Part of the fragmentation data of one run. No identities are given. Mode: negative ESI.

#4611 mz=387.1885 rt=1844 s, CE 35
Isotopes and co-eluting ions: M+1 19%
127.937 = 11, 145.033 = 5, 238.039 = 6, 241.148 = 26, 256.178 = 30, 258.161 = 3, 286.227 = 2, 343.321 = 29, 357.283 = 7, 368.319 = 3, 369.233 = 100

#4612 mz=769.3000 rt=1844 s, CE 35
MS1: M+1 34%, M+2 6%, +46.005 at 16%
422.915 = 2, 424.387 = 9, 489.556 = 3, 490.435 = 4, 506.433 = 3, 533.466 = 5, 534.382 = 12, 551.428 = 3, 552.446 = 11, 560.399 = 3, 591.231 = 4, 603.459 = 3, 680.510 = 3, 681.429 = 24, 682.563 = 5, 706.448 = 21, 707.457 = 6, 720.341 = 3, 724.381 = 3, 738.422 = 8, 750.375 = 58, 751.430 = 100

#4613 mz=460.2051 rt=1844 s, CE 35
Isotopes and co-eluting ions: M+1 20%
281.177 = 3, 286.201 = 3, 330.363 = 4, 344.323 = 4, 355.173 = 2, 358.293 = 3, 372.308 = 4, 373.385 = 4, 381.242 = 2, 397.256 = 4, 398.388 = 6, 415.279 = 67, 416.355 = 12, 429.461 = 7, 430.406 = 8, 441.468 = 31, 442.244 = 100

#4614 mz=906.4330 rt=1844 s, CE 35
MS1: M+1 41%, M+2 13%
713.424 = 12, 714.539 = 8, 745.439 = 2, 757.455 = 8, 758.430 = 6, 775.485 = 4, 776.552 = 3, 801.440 = 4, 802.582 = 3, 818.491 = 11, 819.444 = 17, 820.497 = 7, 832.447 = 9, 833.522 = 7, 844.418 = 5, 845.527 = 4, 862.485 = 100, 863.519 = 81, 876.455 = 7, 877.416 = 8, 888.422 = 11, 889.464 = 13

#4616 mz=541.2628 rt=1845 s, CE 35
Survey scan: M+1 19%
184.057 = 4, 243.109 = 4, 394.151 = 3, 395.392 = 4, 412.303 = 100, 479.320 = 3, 497.433 = 11, 507.336 = 3, 523.303 = 55, 524.332 = 19

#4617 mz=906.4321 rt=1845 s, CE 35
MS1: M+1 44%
536.459 = 3, 713.422 = 11, 745.442 = 3, 757.319 = 8, 775.441 = 5, 788.506 = 2, 801.458 = 4, 818.447 = 11, 819.450 = 7, 832.467 = 9, 844.391 = 6, 862.432 = 100, 876.466 = 9, 887.648 = 4, 888.456 = 11

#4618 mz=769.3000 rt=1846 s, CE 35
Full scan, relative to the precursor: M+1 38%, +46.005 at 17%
423.454 = 5, 424.461 = 5, 490.475 = 4, 506.406 = 2, 533.340 = 5, 534.376 = 8, 551.584 = 3, 552.387 = 6, 560.397 = 4, 591.363 = 3, 603.320 = 3, 681.451 = 16, 682.548 = 4, 706.446 = 16, 707.448 = 5, 720.484 = 3, 721.359 = 3, 724.401 = 2, 733.391 = 2, 738.421 = 5, 750.393 = 42, 751.356 = 100

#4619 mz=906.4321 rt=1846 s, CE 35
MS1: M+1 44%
536.474 = 3, 713.467 = 14, 714.535 = 7, 745.516 = 3, 757.517 = 9, 758.444 = 6, 775.507 = 6, 776.436 = 4, 801.535 = 4, 818.392 = 12, 819.480 = 16, 820.588 = 5, 832.436 = 7, 833.506 = 8, 844.471 = 4, 845.494 = 5, 862.492 = 100, 863.444 = 79, 876.460 = 9, 877.435 = 6, 888.438 = 12, 889.477 = 12

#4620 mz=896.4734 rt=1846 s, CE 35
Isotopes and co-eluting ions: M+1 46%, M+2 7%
551.373 = 3, 607.526 = 7, 651.421 = 6, 749.405 = 3, 865.728 = 4, 878.434 = 100

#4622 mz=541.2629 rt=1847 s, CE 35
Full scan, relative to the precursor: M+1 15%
184.049 = 4, 243.205 = 2, 394.339 = 3, 395.297 = 4, 412.283 = 100, 479.392 = 4, 497.437 = 13, 507.362 = 4, 511.321 = 2, 523.289 = 56, 524.395 = 16

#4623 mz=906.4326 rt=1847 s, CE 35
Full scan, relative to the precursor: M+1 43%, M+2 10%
536.440 = 2, 713.453 = 11, 745.486 = 3, 756.768 = 3, 757.463 = 5, 775.565 = 4, 788.460 = 2, 801.497 = 3, 818.487 = 15, 819.470 = 8, 832.464 = 8, 844.463 = 5, 862.441 = 100, 876.513 = 9, 887.384 = 3, 888.440 = 14

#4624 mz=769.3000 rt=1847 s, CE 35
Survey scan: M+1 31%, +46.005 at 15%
423.378 = 5, 424.338 = 5, 451.312 = 2, 490.503 = 4, 491.502 = 3, 533.424 = 3, 534.413 = 8, 551.439 = 3, 552.394 = 6, 560.415 = 4, 603.455 = 3, 681.454 = 16, 682.512 = 4, 706.472 = 18, 707.564 = 7, 724.460 = 3, 733.425 = 3, 738.417 = 6, 750.383 = 44, 751.329 = 100

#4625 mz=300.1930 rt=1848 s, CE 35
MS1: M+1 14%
87.985 = 39, 130.098 = 3, 187.117 = 6, 211.113 = 77, 225.162 = 63, 226.085 = 2, 228.215 = 2, 256.313 = 100, 282.152 = 4

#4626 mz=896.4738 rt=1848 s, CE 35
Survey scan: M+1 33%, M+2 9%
607.532 = 8, 651.437 = 9, 749.467 = 3, 852.537 = 3, 865.938 = 2, 878.570 = 100

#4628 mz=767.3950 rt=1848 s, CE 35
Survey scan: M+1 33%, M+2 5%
238.063 = 2, 308.279 = 2, 391.457 = 2, 423.433 = 22, 450.468 = 11, 489.408 = 15, 490.360 = 8, 505.431 = 12, 533.340 = 44, 551.415 = 31, 558.383 = 5, 590.258 = 9, 602.357 = 11, 680.522 = 66, 705.454 = 56, 719.396 = 12, 723.083 = 3, 732.534 = 2, 737.434 = 13, 748.828 = 13, 749.439 = 100, 750.400 = 3

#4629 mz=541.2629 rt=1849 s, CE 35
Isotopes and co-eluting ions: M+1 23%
184.084 = 3, 243.226 = 3, 394.222 = 3, 395.324 = 3, 412.276 = 100, 479.273 = 3, 497.370 = 11, 507.390 = 4, 522.698 = 4, 523.326 = 51, 524.355 = 13

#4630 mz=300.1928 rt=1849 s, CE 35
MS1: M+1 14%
87.977 = 38, 130.092 = 4, 187.111 = 3, 197.156 = 2, 211.164 = 84, 225.131 = 78, 256.238 = 100, 281.308 = 2, 282.222 = 6

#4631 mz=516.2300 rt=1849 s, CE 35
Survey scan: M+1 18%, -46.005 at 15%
257.140 = 4, 287.121 = 5, 367.266 = 3, 385.162 = 16, 468.383 = 4, 471.310 = 8, 472.432 = 8, 485.547 = 4, 486.341 = 10, 497.522 = 19, 498.277 = 100

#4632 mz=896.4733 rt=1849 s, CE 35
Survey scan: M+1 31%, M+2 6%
607.456 = 10, 651.336 = 7, 749.462 = 4, 865.476 = 2, 877.705 = 14, 878.487 = 100

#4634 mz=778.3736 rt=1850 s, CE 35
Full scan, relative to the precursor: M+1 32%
585.433 = 20, 628.455 = 4, 629.450 = 13, 645.420 = 4, 647.422 = 11, 660.393 = 5, 673.232 = 6, 690.382 = 11, 691.414 = 19, 704.439 = 18, 716.535 = 5, 734.377 = 100, 748.473 = 19, 760.348 = 58

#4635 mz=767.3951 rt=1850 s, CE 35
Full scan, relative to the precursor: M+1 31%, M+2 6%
308.287 = 2, 422.373 = 4, 423.349 = 28, 450.426 = 11, 489.392 = 15, 490.388 = 7, 505.423 = 11, 533.367 = 39, 551.398 = 32, 555.514 = 3, 558.503 = 3, 590.384 = 8, 602.271 = 12, 662.236 = 3, 680.470 = 66, 705.448 = 59, 719.453 = 13, 722.326 = 2, 723.395 = 3, 737.575 = 10, 749.291 = 100, 750.357 = 4

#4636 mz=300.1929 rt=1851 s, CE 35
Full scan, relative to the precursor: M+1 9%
87.971 = 33, 129.965 = 3, 187.199 = 3, 211.117 = 72, 225.230 = 79, 256.287 = 100, 282.199 = 7

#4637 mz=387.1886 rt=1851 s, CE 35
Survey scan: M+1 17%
127.928 = 21, 145.082 = 5, 238.109 = 3, 239.187 = 6, 241.163 = 100, 242.153 = 9, 256.134 = 28, 257.196 = 11, 286.229 = 3, 308.354 = 3, 343.289 = 32, 344.341 = 9, 352.273 = 12, 357.321 = 5, 369.222 = 81, 370.251 = 61

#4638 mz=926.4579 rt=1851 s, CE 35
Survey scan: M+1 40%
411.331 = 8, 441.257 = 2, 621.463 = 5, 639.534 = 2, 669.429 = 3, 749.488 = 16, 761.506 = 3, 767.487 = 18, 779.464 = 17, 797.470 = 100, 895.947 = 5, 896.548 = 33, 907.722 = 4, 908.473 = 23, 909.510 = 10

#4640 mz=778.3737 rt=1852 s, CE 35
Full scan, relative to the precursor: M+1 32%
408.381 = 2, 585.414 = 22, 628.655 = 6, 629.409 = 13, 645.345 = 5, 647.458 = 9, 660.393 = 4, 673.523 = 7, 690.410 = 11, 691.470 = 17, 704.513 = 17, 716.362 = 5, 733.903 = 5, 734.504 = 100, 748.405 = 21, 759.552 = 7, 760.429 = 49

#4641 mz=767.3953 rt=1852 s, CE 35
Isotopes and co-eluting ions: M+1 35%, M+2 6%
308.284 = 3, 422.497 = 4, 423.415 = 26, 450.437 = 9, 489.396 = 15, 490.391 = 5, 505.364 = 9, 533.321 = 38, 551.475 = 24, 558.532 = 4, 590.316 = 5, 602.300 = 10, 662.207 = 2, 680.434 = 60, 705.496 = 49, 719.354 = 11, 722.548 = 2, 723.523 = 3, 737.408 = 15, 749.342 = 100, 750.440 = 3

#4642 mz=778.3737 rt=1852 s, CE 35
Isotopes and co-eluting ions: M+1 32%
585.375 = 23, 586.421 = 11, 629.387 = 16, 630.358 = 7, 646.460 = 3, 647.404 = 10, 648.533 = 5, 673.382 = 6, 674.482 = 4, 690.388 = 9, 691.440 = 24, 692.450 = 10, 704.438 = 15, 705.433 = 11, 716.420 = 5, 734.434 = 100, 735.448 = 62, 748.419 = 19, 749.412 = 13, 760.432 = 46, 761.466 = 31, 769.604 = 4

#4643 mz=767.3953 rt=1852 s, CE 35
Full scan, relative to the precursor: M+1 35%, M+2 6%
423.348 = 23, 424.381 = 10, 450.283 = 7, 489.423 = 12, 490.408 = 14, 505.392 = 7, 533.304 = 27, 534.440 = 18, 551.409 = 17, 552.478 = 20, 590.314 = 6, 602.363 = 9, 603.429 = 7, 680.469 = 30, 681.560 = 32, 705.468 = 25, 706.396 = 35, 720.417 = 5, 724.477 = 6, 738.528 = 12, 749.413 = 71, 750.373 = 100

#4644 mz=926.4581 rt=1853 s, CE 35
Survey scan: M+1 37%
411.337 = 7, 621.369 = 9, 651.499 = 3, 669.413 = 4, 685.516 = 2, 749.555 = 16, 761.430 = 2, 767.471 = 19, 779.413 = 17, 797.434 = 100, 882.618 = 3, 896.529 = 41, 907.790 = 4, 908.470 = 20, 909.599 = 9

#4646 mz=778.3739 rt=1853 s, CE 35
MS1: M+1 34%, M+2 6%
408.364 = 2, 585.382 = 17, 628.604 = 5, 629.435 = 12, 645.493 = 2, 646.550 = 2, 647.474 = 9, 660.460 = 4, 673.342 = 6, 690.430 = 10, 691.412 = 16, 704.422 = 16, 716.474 = 5, 734.423 = 100, 747.841 = 4, 748.498 = 18, 759.482 = 4, 760.425 = 49

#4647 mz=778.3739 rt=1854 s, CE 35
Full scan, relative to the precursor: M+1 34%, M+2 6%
585.373 = 22, 586.416 = 14, 629.391 = 19, 630.482 = 11, 647.458 = 11, 648.504 = 7, 660.455 = 4, 661.400 = 4, 673.481 = 7, 674.511 = 5, 690.411 = 9, 691.437 = 23, 692.473 = 12, 704.428 = 15, 705.466 = 15, 716.375 = 4, 734.419 = 100, 735.410 = 76, 748.365 = 23, 749.405 = 17, 760.372 = 36, 761.421 = 31

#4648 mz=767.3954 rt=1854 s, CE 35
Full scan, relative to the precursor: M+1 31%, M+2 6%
423.204 = 22, 424.276 = 8, 450.477 = 9, 489.387 = 12, 490.502 = 12, 505.516 = 7, 533.307 = 22, 534.406 = 18, 551.428 = 21, 552.483 = 14, 590.549 = 8, 603.501 = 7, 680.477 = 29, 681.463 = 36, 705.454 = 33, 706.461 = 44, 719.473 = 7, 724.498 = 7, 737.351 = 9, 738.556 = 7, 749.379 = 66, 750.458 = 100

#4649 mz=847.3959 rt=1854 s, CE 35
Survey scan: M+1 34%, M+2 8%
292.315 = 4, 370.230 = 18, 389.269 = 4, 395.290 = 7, 427.388 = 43, 439.393 = 7, 457.281 = 89, 467.368 = 5, 524.358 = 13, 554.334 = 22, 571.337 = 4, 742.424 = 6, 760.502 = 42, 786.484 = 9, 799.427 = 9, 811.179 = 6, 812.395 = 4, 816.964 = 9, 817.566 = 83, 828.553 = 17, 829.433 = 100, 830.523 = 8

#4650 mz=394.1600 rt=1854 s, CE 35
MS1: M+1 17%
117.881 = 3, 127.971 = 3, 164.034 = 4, 167.057 = 3, 275.143 = 45, 288.191 = 3, 293.164 = 63, 307.125 = 6, 332.194 = 100, 348.824 = 2, 350.339 = 21, 363.190 = 3, 364.228 = 33, 376.263 = 92

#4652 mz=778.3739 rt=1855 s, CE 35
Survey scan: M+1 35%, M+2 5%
585.360 = 22, 586.425 = 10, 628.752 = 5, 629.394 = 13, 630.375 = 6, 647.410 = 11, 648.455 = 6, 660.399 = 4, 673.312 = 7, 674.398 = 4, 690.395 = 10, 691.440 = 22, 692.413 = 9, 704.452 = 17, 705.475 = 8, 716.390 = 4, 734.385 = 100, 735.497 = 60, 748.358 = 20, 749.484 = 11, 760.435 = 38, 761.407 = 21

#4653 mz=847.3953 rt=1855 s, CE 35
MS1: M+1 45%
292.188 = 4, 370.236 = 14, 389.199 = 3, 395.393 = 7, 427.370 = 42, 439.318 = 6, 457.258 = 81, 467.370 = 3, 524.302 = 7, 554.395 = 21, 571.395 = 3, 683.554 = 2, 742.373 = 8, 760.474 = 30, 786.479 = 11, 799.422 = 9, 802.568 = 3, 811.423 = 8, 817.442 = 82, 828.444 = 15, 829.449 = 100, 830.571 = 6

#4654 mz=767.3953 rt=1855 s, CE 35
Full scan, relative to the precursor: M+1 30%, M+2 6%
423.344 = 33, 424.487 = 11, 450.373 = 14, 489.382 = 13, 490.364 = 13, 505.412 = 14, 533.327 = 44, 534.502 = 22, 551.473 = 30, 552.489 = 18, 590.374 = 9, 602.363 = 9, 680.462 = 60, 681.471 = 42, 705.460 = 50, 706.494 = 32, 719.409 = 9, 724.607 = 10, 737.484 = 12, 738.477 = 12, 749.387 = 96, 750.388 = 100

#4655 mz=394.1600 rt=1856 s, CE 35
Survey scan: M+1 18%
118.083 = 2, 127.919 = 5, 164.074 = 5, 167.071 = 2, 275.104 = 41, 293.143 = 72, 307.113 = 12, 332.191 = 100, 350.214 = 19, 362.920 = 3, 364.258 = 44, 376.125 = 97

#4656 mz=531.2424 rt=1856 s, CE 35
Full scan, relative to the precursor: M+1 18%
501.339 = 2, 513.268 = 100

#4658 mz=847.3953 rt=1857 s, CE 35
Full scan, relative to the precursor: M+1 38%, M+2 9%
292.239 = 4, 370.284 = 17, 389.280 = 3, 395.417 = 7, 427.305 = 46, 439.295 = 4, 457.278 = 77, 467.284 = 5, 524.335 = 9, 536.303 = 2, 554.382 = 20, 571.440 = 5, 742.432 = 5, 760.399 = 39, 786.357 = 9, 799.443 = 8, 811.321 = 7, 812.349 = 3, 817.454 = 79, 828.427 = 15, 829.452 = 100, 830.492 = 5

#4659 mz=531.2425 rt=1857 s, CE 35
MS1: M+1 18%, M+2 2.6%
513.269 = 100

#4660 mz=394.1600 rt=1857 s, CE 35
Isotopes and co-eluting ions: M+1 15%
117.985 = 3, 128.062 = 8, 247.171 = 3, 275.171 = 50, 288.256 = 3, 289.315 = 6, 293.189 = 62, 307.246 = 8, 332.274 = 97, 350.251 = 21, 364.256 = 40, 376.165 = 100

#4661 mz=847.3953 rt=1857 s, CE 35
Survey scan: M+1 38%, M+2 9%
292.350 = 5, 370.283 = 19, 395.285 = 7, 427.277 = 46, 428.266 = 12, 439.302 = 9, 457.296 = 100, 458.380 = 22, 524.269 = 8, 554.361 = 20, 555.321 = 6, 742.423 = 5, 760.411 = 43, 761.455 = 21, 786.488 = 12, 787.487 = 5, 799.426 = 7, 800.468 = 6, 817.469 = 89, 818.500 = 37, 829.421 = 85, 830.423 = 51

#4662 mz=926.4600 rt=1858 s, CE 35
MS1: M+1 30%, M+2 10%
411.393 = 6, 441.286 = 2, 621.406 = 8, 669.362 = 3, 749.503 = 18, 767.577 = 24, 779.405 = 15, 797.495 = 100, 882.572 = 2, 896.494 = 41, 907.448 = 3, 908.469 = 22, 909.447 = 7

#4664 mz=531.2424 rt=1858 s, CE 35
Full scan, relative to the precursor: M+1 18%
513.263 = 100

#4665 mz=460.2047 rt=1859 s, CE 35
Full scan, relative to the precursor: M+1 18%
241.121 = 3, 286.226 = 3, 330.340 = 5, 344.334 = 3, 357.697 = 3, 358.408 = 10, 381.248 = 2, 397.362 = 4, 398.246 = 3, 412.371 = 4, 414.659 = 10, 415.333 = 100, 416.240 = 3, 424.134 = 4, 429.347 = 8, 430.416 = 3, 441.238 = 18, 442.302 = 46

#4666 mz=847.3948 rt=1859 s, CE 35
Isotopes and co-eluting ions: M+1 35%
370.316 = 13, 395.188 = 5, 427.268 = 43, 428.382 = 7, 439.299 = 5, 457.285 = 100, 458.287 = 17, 467.266 = 5, 524.201 = 7, 554.291 = 22, 555.353 = 6, 742.352 = 6, 760.434 = 38, 761.512 = 14, 786.409 = 11, 787.409 = 5, 799.545 = 6, 812.389 = 6, 817.403 = 65, 818.409 = 39, 829.413 = 80, 830.416 = 59

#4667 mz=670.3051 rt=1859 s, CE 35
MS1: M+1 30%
339.115 = 4, 412.223 = 6, 479.505 = 3, 506.279 = 5, 522.421 = 10, 523.329 = 21, 539.364 = 5, 540.618 = 7, 541.406 = 49, 554.304 = 11, 555.508 = 6, 595.396 = 3, 608.512 = 4, 625.447 = 75, 626.522 = 6, 627.525 = 7, 633.979 = 9, 635.584 = 5, 639.382 = 33, 651.449 = 33, 652.423 = 100, 653.334 = 22

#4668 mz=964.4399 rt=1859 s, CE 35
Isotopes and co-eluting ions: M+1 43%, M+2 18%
813.447 = 3, 831.417 = 12, 849.479 = 7, 928.397 = 23, 934.523 = 3, 946.379 = 100

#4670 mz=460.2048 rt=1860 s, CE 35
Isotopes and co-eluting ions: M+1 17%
281.135 = 2, 415.233 = 27, 416.373 = 5, 441.498 = 25, 442.261 = 100

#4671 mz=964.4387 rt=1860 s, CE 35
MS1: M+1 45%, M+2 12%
760.163 = 2, 813.390 = 5, 831.522 = 15, 849.508 = 7, 928.415 = 38, 945.791 = 15, 946.488 = 100

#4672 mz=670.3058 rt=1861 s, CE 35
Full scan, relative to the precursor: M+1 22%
257.201 = 3, 372.305 = 3, 412.402 = 7, 449.312 = 3, 506.369 = 2, 523.290 = 47, 524.412 = 3, 541.323 = 69, 556.346 = 2, 582.157 = 2, 590.144 = 2, 608.468 = 4, 625.402 = 13, 626.345 = 8, 634.333 = 12, 635.276 = 4, 636.473 = 5, 639.363 = 11, 640.507 = 5, 651.586 = 20, 652.383 = 100, 653.367 = 19

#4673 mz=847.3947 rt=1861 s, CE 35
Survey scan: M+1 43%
370.242 = 17, 395.313 = 9, 427.303 = 44, 428.388 = 9, 439.271 = 7, 457.289 = 100, 458.407 = 17, 467.207 = 7, 524.379 = 8, 554.284 = 21, 555.307 = 5, 760.448 = 42, 761.450 = 14, 786.458 = 10, 787.550 = 5, 800.453 = 5, 811.464 = 11, 812.451 = 8, 817.403 = 74, 818.515 = 33, 829.436 = 92, 830.415 = 57

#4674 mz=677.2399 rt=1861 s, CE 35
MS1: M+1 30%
615.380 = 15, 632.374 = 3, 633.486 = 3, 659.239 = 100

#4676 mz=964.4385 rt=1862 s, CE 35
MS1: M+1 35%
813.392 = 2, 830.949 = 3, 831.571 = 8, 849.532 = 5, 927.916 = 2, 928.547 = 20, 946.435 = 100

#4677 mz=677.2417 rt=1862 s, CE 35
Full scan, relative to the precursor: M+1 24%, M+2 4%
615.239 = 18, 632.349 = 5, 633.322 = 2, 658.580 = 10, 659.322 = 100

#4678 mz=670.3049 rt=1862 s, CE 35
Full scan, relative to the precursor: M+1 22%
353.260 = 5, 372.023 = 5, 479.269 = 10, 507.258 = 6, 523.403 = 54, 524.227 = 5, 540.435 = 15, 541.338 = 69, 556.387 = 5, 583.774 = 6, 605.392 = 5, 608.234 = 5, 625.448 = 44, 626.582 = 14, 634.237 = 11, 636.352 = 6, 639.545 = 20, 640.485 = 9, 651.449 = 26, 652.378 = 100, 653.492 = 14, 660.774 = 17

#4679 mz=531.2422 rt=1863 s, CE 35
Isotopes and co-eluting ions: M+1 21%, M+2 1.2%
513.366 = 100, 514.322 = 19

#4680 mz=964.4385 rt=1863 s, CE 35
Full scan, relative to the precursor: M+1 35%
483.243 = 6, 526.263 = 2, 555.464 = 3, 760.797 = 2, 787.262 = 2, 814.302 = 3, 831.383 = 10, 832.447 = 8, 849.376 = 7, 850.424 = 8, 867.440 = 7, 928.430 = 22, 929.485 = 24, 946.395 = 90, 947.467 = 100

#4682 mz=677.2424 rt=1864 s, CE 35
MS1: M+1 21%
615.304 = 17, 632.354 = 3, 633.447 = 3, 659.221 = 100

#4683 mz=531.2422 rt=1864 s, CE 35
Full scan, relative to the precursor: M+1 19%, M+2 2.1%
513.325 = 100, 514.288 = 28

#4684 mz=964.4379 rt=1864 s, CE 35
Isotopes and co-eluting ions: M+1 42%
483.307 = 5, 555.372 = 5, 742.320 = 2, 787.348 = 4, 813.811 = 3, 831.524 = 6, 832.468 = 8, 849.555 = 6, 850.450 = 7, 867.479 = 5, 921.503 = 2, 928.434 = 16, 929.469 = 24, 946.473 = 90, 947.416 = 100

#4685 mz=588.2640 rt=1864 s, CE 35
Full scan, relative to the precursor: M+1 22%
440.356 = 2, 458.319 = 2, 543.434 = 5, 544.446 = 5, 552.299 = 4, 553.305 = 4, 569.336 = 33, 570.313 = 100, 571.287 = 13

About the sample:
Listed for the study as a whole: food metagenome, blank sample
Mass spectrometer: LTQ-FT (Thermo Fisher Scientific)
Sample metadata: organism: food metagenome; food: Natto
Project: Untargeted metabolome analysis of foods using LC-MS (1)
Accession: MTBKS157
